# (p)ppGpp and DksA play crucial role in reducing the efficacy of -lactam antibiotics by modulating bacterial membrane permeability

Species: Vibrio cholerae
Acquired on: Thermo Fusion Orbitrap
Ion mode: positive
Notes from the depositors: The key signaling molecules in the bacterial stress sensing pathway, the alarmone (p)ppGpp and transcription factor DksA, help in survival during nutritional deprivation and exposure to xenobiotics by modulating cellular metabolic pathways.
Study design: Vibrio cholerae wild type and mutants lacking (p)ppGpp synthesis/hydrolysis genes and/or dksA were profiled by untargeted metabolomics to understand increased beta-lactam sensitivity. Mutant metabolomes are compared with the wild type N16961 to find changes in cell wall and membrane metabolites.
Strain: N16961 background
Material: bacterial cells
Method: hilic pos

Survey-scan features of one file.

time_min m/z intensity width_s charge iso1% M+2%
3.60 384.9718 1.0e4 25 - - -
3.60 299.1181 8.1e3 18 - - -
3.63 313.1254 3.9e4 23 - - -
3.63 175.0017 3.3e4 26 - - -
3.63 723.9934 2.1e4 21 - - -
3.63 306.9768 1.3e4 23 - - -
3.63 271.0882 9.0e3 19 - - -
3.63 203.2230 7.9e3 26 - - -
3.66 233.1496 5.4e4 12 - - -
3.66 328.1381 1.7e4 18 - - -
3.66 289.0544 1.4e4 23 - - -
3.66 269.0328 1.0e4 21 - - -
3.66 366.0060 7.7e3 23 - - -
3.66 304.1870 6.1e3 21 - - -
3.69 314.0917 3.9e4 23 - - -
3.69 216.1595 9.6e3 19 - - -
3.69 440.9325 7.6e3 11 - - -
3.69 604.1516 5.9e3 11 - - -
3.69 799.9229 5.7e3 12 - - -
3.69 784.9433 5.6e3 7 - - -
3.72 800.1068 2.4e4 7 - - -
3.72 258.1086 8.0e3 19 - - -
3.72 590.7953 5.6e3 7 - - -
3.75 605.9586 2.1e4 7 - - -
3.75 442.1196 1.8e4 11 - - -
3.75 532.0261 1.7e4 9 - - -
3.75 607.9559 1.6e4 9 - - -
3.75 438.9353 1.2e4 14 - - -
3.75 589.9848 1.1e4 7 - - -
3.75 680.7014 9.7e3 16 - - -
3.75 496.0494 9.3e3 7 - - -
3.75 211.1077 7.3e3 9 - - -
3.78 258.1700 6.4e4 14 1 14 -
3.78 298.1147 4.7e4 21 - - -
3.78 166.0723 1.0e4 19 - - -
3.78 662.7299 9.9e3 5 - - -
3.81 664.4575 7.1e3 69 - - -
3.81 276.1555 7.0e3 14 - - -
3.81 236.1573 6.9e3 44 - - -
3.81 284.2948 6.3e3 117 - - -
3.84 153.0538 5.9e4 18 - - -
3.84 397.8337 2.3e4 16 - - -
3.84 336.0706 2.1e4 18 - - -
3.84 210.0622 1.8e4 18 - - -
3.84 415.8050 1.4e4 16 - - -
3.84 490.9247 1.2e4 14 - - -
3.84 339.8750 1.1e4 16 - - -
3.84 290.1712 9.7e3 11 - - -
3.84 140.0567 9.7e3 16 - - -
3.84 314.2076 9.4e3 16 - - -
3.84 487.7402 8.8e3 14 - - -
3.84 247.9712 8.7e3 12 - - -
3.84 472.9535 8.5e3 9 - - -
3.84 543.7016 8.2e3 7 - - -
3.84 381.2174 7.7e3 78 - - -
3.84 361.1397 7.5e3 11 - - -
3.84 152.0333 6.4e3 14 - - -
3.84 289.2374 5.9e3 14 - - -
3.87 341.0621 8.8e4 14 1 12 8
3.87 191.0096 3.5e4 18 - - -
3.87 395.8364 2.0e4 16 - - -
3.87 248.0181 1.7e4 16 - - -
3.87 488.9273 1.4e4 12 - - -
3.87 181.0469 1.3e4 20 - - -
3.87 167.0677 1.2e4 16 - - -
3.87 399.8312 1.1e4 14 - - -
3.87 547.6961 1.1e4 11 - - -
3.87 563.6701 1.1e4 14 - - -
3.87 135.0302 8.0e3 14 - - -
3.87 550.0703 7.9e3 9 - - -
3.87 263.9452 7.8e3 14 - - -
3.87 414.9947 7.3e3 9 - - -
3.87 375.8337 6.7e3 12 - - -
3.87 559.6755 6.7e3 11 - - -
3.87 635.6058 5.9e3 14 - - -
3.90 323.0389 9.2e4 14 1 12 9
3.90 153.0407 8.1e4 14 - - -
3.90 303.1062 7.0e4 14 1 11 -
3.90 183.0625 5.5e4 20 - - -
3.90 360.9948 4.4e4 12 - - -
3.90 210.1098 4.0e4 19 - - -
3.90 155.0676 3.4e4 18 - - -
3.90 211.9946 2.6e4 18 - - -
3.90 411.8104 2.6e4 18 - - -
3.90 184.0466 2.2e4 20 - - -
3.90 154.0836 2.1e4 20 - - -
3.90 219.0027 1.5e4 21 - - -
3.90 663.4537 1.5e4 78 - - -
3.90 197.1146 1.1e4 18 - - -
3.90 471.7663 1.0e4 12 - - -
3.90 334.1120 7.5e3 11 - - -
3.90 362.9929 7.3e3 9 - - -
3.90 510.8574 6.5e3 7 - - -
3.90 474.0885 6.1e3 7 - - -
3.90 381.8597 5.9e3 12 - - -
3.93 168.0516 4.5e4 18 - - -
3.93 413.8077 3.8e4 16 - - -
3.93 325.0881 2.0e4 16 - - -
3.93 182.0785 1.8e4 16 - - -
3.93 345.0209 1.5e4 11 - - -
3.93 545.6988 1.3e4 14 - - -
3.93 337.8777 1.2e4 16 - - -
3.93 457.1095 9.0e3 14 - - -
3.93 257.9427 8.3e3 16 - - -
3.93 152.0799 7.7e3 16 - - -
3.93 379.9926 7.4e3 20 - - -
3.93 621.6289 7.1e3 7 - - -
3.93 306.1170 7.0e3 12 - - -
3.93 489.7377 6.1e3 14 - - -
3.93 485.7430 6.0e3 11 - - -
3.93 819.3631 5.8e3 12 - - -
3.96 561.6727 1.2e4 16 - - -
3.96 534.2911 1.1e4 148 - - -
3.96 290.0861 8.3e3 18 - - -
3.96 200.1839 6.2e3 48 - - -
3.96 417.9487 6.1e3 11 - - -
3.98 156.0517 1.3e4 18 - - -
3.98 246.1449 7.8e3 11 - - -
3.98 139.0696 7.0e3 89 - - -
4.01 250.2013 6.5e4 356 - - -
4.01 446.2386 2.1e4 150 - - -
4.01 300.1377 2.0e4 27 - - -
4.01 824.6665 9.1e3 46 - - -
4.01 320.2878 8.8e3 130 - - -
4.01 334.3034 7.1e3 50 - - -
4.01 108.0809 6.8e3 46 - - -
4.01 300.2017 6.5e3 65 - - -
4.04 395.1423 2.9e4 7 - - -
4.04 194.1387 2.3e4 11 - - -
4.04 363.7098 2.1e4 55 - - -
4.04 859.5728 1.4e4 35 - - -
4.04 439.6398 9.4e3 51 - - -
4.04 818.3594 9.2e3 71 - - -
4.04 863.5675 9.1e3 41 - - -
4.04 906.3871 8.5e3 32 - - -
4.04 423.6657 8.5e3 53 - - -
4.04 291.7748 8.2e3 55 - - -
4.04 901.4313 8.2e3 32 - - -
4.04 349.7331 7.4e3 55 - - -
4.04 328.8993 6.8e3 20 - - -
4.04 334.1762 6.1e3 20 - - -
4.04 306.2639 6.1e3 58 - - -
4.04 144.1383 6.1e3 18 - - -
4.04 905.4266 6.0e3 11 - - -
4.07 246.7840 3.4e4 60 - - -
4.07 213.8473 2.5e4 57 - - -
4.07 838.6433 1.5e4 44 - - -
4.07 819.7112 1.5e4 44 - - -
4.07 254.9669 1.3e4 35 - - -
4.07 421.6684 1.2e4 55 - - -
4.07 495.6009 1.2e4 53 - - -
4.07 437.6423 1.1e4 55 - - -
4.07 273.0484 1.1e4 18 - - -
4.07 857.5753 1.1e4 39 - - -
4.07 885.4575 1.0e4 37 - - -
4.07 218.1540 8.7e3 145 - - -
4.07 868.5228 7.8e3 32 - - -
4.07 445.1203 7.3e3 41 - - -
4.10 287.7798 2.6e4 60 - - -
4.10 289.7772 2.2e4 59 - - -
4.10 840.6405 1.4e4 41 - - -
4.10 861.5698 1.3e4 44 - - -
4.10 882.4994 1.3e4 43 - - -
4.10 75.0999 1.1e4 152 - - -
4.10 282.2217 1.1e4 151 - - -
4.10 98.0601 7.6e3 107 - - -
4.10 222.7960 6.4e3 25 - - -
4.13 138.0662 8.0e4 279 - - -
4.13 415.9372 1.6e4 18 - - -
4.13 817.7139 1.6e4 50 - - -
4.13 512.1738 1.2e4 18 - - -
4.13 246.0968 1.1e4 18 - - -
4.13 419.6711 7.6e3 59 - - -
4.13 883.4603 7.4e3 28 - - -
4.13 813.7197 6.5e3 39 - - -
4.13 685.2037 6.2e3 64 - - -
4.16 355.9813 4.6e4 21 1 12 45
4.16 680.4802 2.9e4 152 - - -
4.16 121.0397 2.6e4 11 - - -
4.16 836.6463 1.4e4 50 - - -
4.16 487.8726 1.2e4 21 - - -
4.16 342.0047 1.1e4 18 - - -
4.16 880.5024 1.1e4 39 - - -
4.16 864.5279 1.1e4 39 - - -
4.16 653.7088 1.0e4 20 - - -
4.16 215.8446 9.3e3 59 - - -
4.16 581.7738 8.6e3 18 - - -
4.16 556.2754 7.3e3 59 - - -
4.16 924.3576 6.7e3 34 - - -
4.16 530.8654 5.7e3 12 - - -
4.16 173.0921 5.6e3 16 - - -
4.19 113.0540 2.6e4 21 - - -
4.19 361.7124 1.9e4 57 - - -
4.19 485.1629 1.7e4 18 - - -
4.19 347.7357 1.7e4 39 - - -
4.19 843.5989 1.3e4 39 - - -
4.19 815.7167 1.3e4 43 - - -
4.19 866.5256 1.0e4 35 - - -
4.19 456.9329 9.1e3 18 - - -
4.19 359.2290 8.2e3 16 - - -
